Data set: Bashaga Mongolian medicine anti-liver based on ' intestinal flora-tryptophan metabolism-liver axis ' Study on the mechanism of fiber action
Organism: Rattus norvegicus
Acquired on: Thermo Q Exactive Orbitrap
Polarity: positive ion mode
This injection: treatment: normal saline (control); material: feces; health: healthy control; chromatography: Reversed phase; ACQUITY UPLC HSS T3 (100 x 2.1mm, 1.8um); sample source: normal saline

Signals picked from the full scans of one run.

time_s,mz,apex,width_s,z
621,121.0237,9.1e5,60,-
621,109.5158,4.2e5,17,-
621,954.6362,4.0e5,13,-
621,109.1017,3.2e5,15,-
621,498.3279,2.7e5,19,-
621,473.3092,2.6e5,21,-
621,571.3821,2.5e5,13,-
621,134.5301,2.5e5,21,-
621,670.3644,2.4e5,24,-
623,305.2477,1.7e6,13,-
623,132.0354,1.3e6,41,-
623,476.2897,1.3e6,9,-
623,314.3055,6.7e5,11,-
623,497.3242,3.5e5,13,-
623,110.5207,3.3e5,68,-
623,359.1670,3.0e5,9,-
623,599.4648,2.9e5,11,-
623,211.0106,2.7e5,45,-
623,775.4379,2.4e5,41,-
623,959.5924,2.3e5,13,-
623,208.0155,2.2e5,30,-
625,347.1391,1.8e6,9,-
625,513.3379,1.2e6,26,-
625,635.4853,7.4e5,11,-
625,152.9951,6.3e5,71,-
625,481.2933,6.2e5,11,-
625,866.5832,6.2e5,6,-
625,357.2789,5.9e5,11,-
625,165.9911,5.8e5,62,-
625,161.1327,4.8e5,15,-
625,910.6099,4.5e5,9,-
625,545.3830,4.1e5,28,-
625,519.3303,3.1e5,24,-
625,172.9566,2.8e5,30,-
625,609.4131,2.4e5,17,-
628,113.9641,2.1e6,62,-
628,177.1640,8.1e5,15,-
628,600.4162,5.0e5,13,-
628,205.1953,3.0e5,13,-
628,119.0860,2.9e5,9,-
628,184.0137,2.3e5,47,-
630,189.1640,2.0e6,9,-
630,455.3501,1.9e6,11,-
630,495.3450,8.4e5,11,-
630,587.4267,6.3e5,22,-
630,203.1797,6.0e5,19,-
630,117.9599,3.7e5,47,-
632,455.3143,1.8e6,13,-
632,256.2637,1.5e6,11,-
632,565.4108,1.1e6,9,-
632,333.2403,7.5e5,21,-
632,193.1591,7.0e5,11,-
632,228.0077,5.7e5,62,-
632,735.5014,5.2e5,11,-
632,559.3977,4.3e5,13,-
632,471.3457,3.8e5,13,-
632,778.5306,3.7e5,13,-
632,864.6255,3.5e5,17,-
632,473.3629,3.5e5,13,-
632,822.5574,3.0e5,15,-
632,514.3230,2.4e5,21,-
632,385.2929,2.0e5,32,-
634,138.9955,1.7e6,49,-
634,631.4550,1.6e6,13,1
634,616.4631,1.5e6,24,1
634,543.3983,1.4e6,9,-
634,573.4515,1.2e6,17,1
634,281.2478,1.1e6,13,-
634,629.4394,1.1e6,13,1
634,376.1936,9.8e5,7,-
634,611.4286,8.2e5,17,1
634,371.2407,7.1e5,19,-
634,729.5279,6.6e5,17,-
634,335.1669,6.4e5,7,-
634,383.3310,6.1e5,9,-
634,398.2418,6.0e5,32,-
634,661.4649,5.3e5,28,-
634,707.5460,5.3e5,11,-
634,178.9910,5.0e5,43,-
634,645.4692,4.9e5,15,-
634,629.4756,4.9e5,28,-
634,548.3530,4.5e5,11,-
634,465.1655,4.3e5,17,-
634,573.4142,4.2e5,13,-
634,627.4241,4.1e5,17,-
634,181.9885,4.0e5,34,-
634,591.4614,3.9e5,15,-
634,589.4464,3.7e5,13,-
634,717.3959,3.7e5,24,-
634,224.0118,3.6e5,36,-
634,111.9849,3.5e5,36,-
634,445.2775,3.4e5,19,-
634,111.0670,3.4e5,26,-
634,248.1496,3.3e5,49,-
634,665.4958,3.1e5,17,-
634,659.4491,3.0e5,19,-
634,215.9838,2.8e5,11,-
634,641.4388,2.8e5,19,-
634,605.4236,2.7e5,41,-
634,949.5631,2.6e5,26,-
634,693.4761,2.5e5,13,-
634,155.9916,2.5e5,58,-
636,633.4706,2.2e6,15,1
636,523.8630,1.6e6,6,-
636,479.3133,1.2e6,13,1
636,140.9959,1.2e6,64,-
636,141.9588,7.7e5,32,-
636,631.4909,7.4e5,15,1
636,142.9839,6.7e5,30,-
636,155.9938,5.0e5,58,-
636,100.9572,4.3e5,39,-
636,826.5894,4.1e5,6,-
636,453.3352,3.6e5,11,-
636,734.5047,2.9e5,13,-
636,180.9900,2.8e5,43,-
636,126.0665,2.3e5,34,-
636,388.7243,2.3e5,19,-
636,243.0841,2.1e5,17,-
636,493.2535,2.1e5,13,-
638,501.8494,1.8e6,9,2
638,479.3497,9.0e5,15,-
638,293.2477,7.0e5,9,-
638,475.3790,6.8e5,11,-
638,457.3684,5.4e5,9,-
638,331.2069,4.7e5,43,-
638,378.1943,4.6e5,11,-
638,782.5653,4.5e5,19,1
638,185.0078,4.2e5,49,-
638,490.8589,3.7e5,6,-
638,415.3215,3.5e5,13,-
638,184.0178,2.0e5,30,-
640,468.8458,1.4e6,6,-
640,504.3068,1.3e6,17,2
640,226.0123,1.2e6,77,-
640,936.6833,1.2e6,6,-
640,369.3518,5.4e5,13,-
640,738.5362,4.9e5,11,-
640,182.0225,4.8e5,62,-
640,228.2326,4.4e5,21,-
640,297.2425,4.2e5,15,-
640,395.3325,3.9e5,22,-
640,221.0123,3.5e5,22,-
640,165.1137,2.4e5,90,-
640,721.5766,1.8e5,17,-
643,196.0172,8.4e5,68,-
643,897.6128,6.9e5,9,-
643,460.8028,6.9e5,6,-
643,473.3454,5.1e5,19,-
643,130.1660,4.8e5,34,-
643,631.3589,4.5e5,139,-
643,733.5500,4.0e5,24,-
643,188.9789,4.0e5,68,-
643,293.2113,2.9e5,19,-
643,605.3145,2.7e5,30,-
643,443.8076,2.6e5,32,-
643,572.3650,2.5e5,17,-
643,584.4231,2.5e5,21,-
645,461.3631,2.3e6,9,-
645,443.3526,1.7e6,9,1
645,433.3316,4.8e5,17,-
645,445.3679,2.6e5,11,-
645,805.4846,2.4e5,28,-
645,431.1892,2.4e5,15,-
645,852.6051,2.2e5,15,-
647,315.2898,2.1e6,6,-
647,484.3531,1.6e6,9,-
647,600.4173,4.2e5,9,-
647,670.3647,2.4e5,15,-
647,100.0145,2.3e5,11,-
649,247.2423,1.8e6,9,-
649,513.4197,3.2e5,17,-
649,162.9072,3.2e5,64,-
649,612.3238,2.6e5,43,-
649,200.2566,2.1e5,34,-
651,584.4013,1.9e6,6,-
651,629.4174,1.1e6,11,1
651,425.3781,8.5e5,8,-
651,443.3889,8.2e5,6,-
651,587.3814,8.1e5,11,-
651,130.1541,8.0e5,26,-
651,606.9156,7.0e5,8,-
651,128.9511,5.9e5,56,-
651,424.3280,4.6e5,28,-
651,130.5335,4.4e5,60,-
651,441.3313,3.9e5,15,-
651,143.9591,3.3e5,51,-
651,129.1470,2.8e5,24,-
651,199.9758,2.4e5,15,-
651,435.3087,2.1e5,13,-
653,564.8653,2.0e6,6,-
653,421.3100,1.4e6,9,-
653,439.3210,1.2e6,9,-
653,165.0913,7.8e5,11,-
653,483.3455,3.2e5,28,-
655,542.8527,2.2e6,9,-
655,540.8764,2.1e6,6,-
655,399.3625,7.2e5,26,1
655,281.2479,5.2e5,19,-
655,109.5246,2.4e5,19,-
655,187.1267,2.3e5,15,-
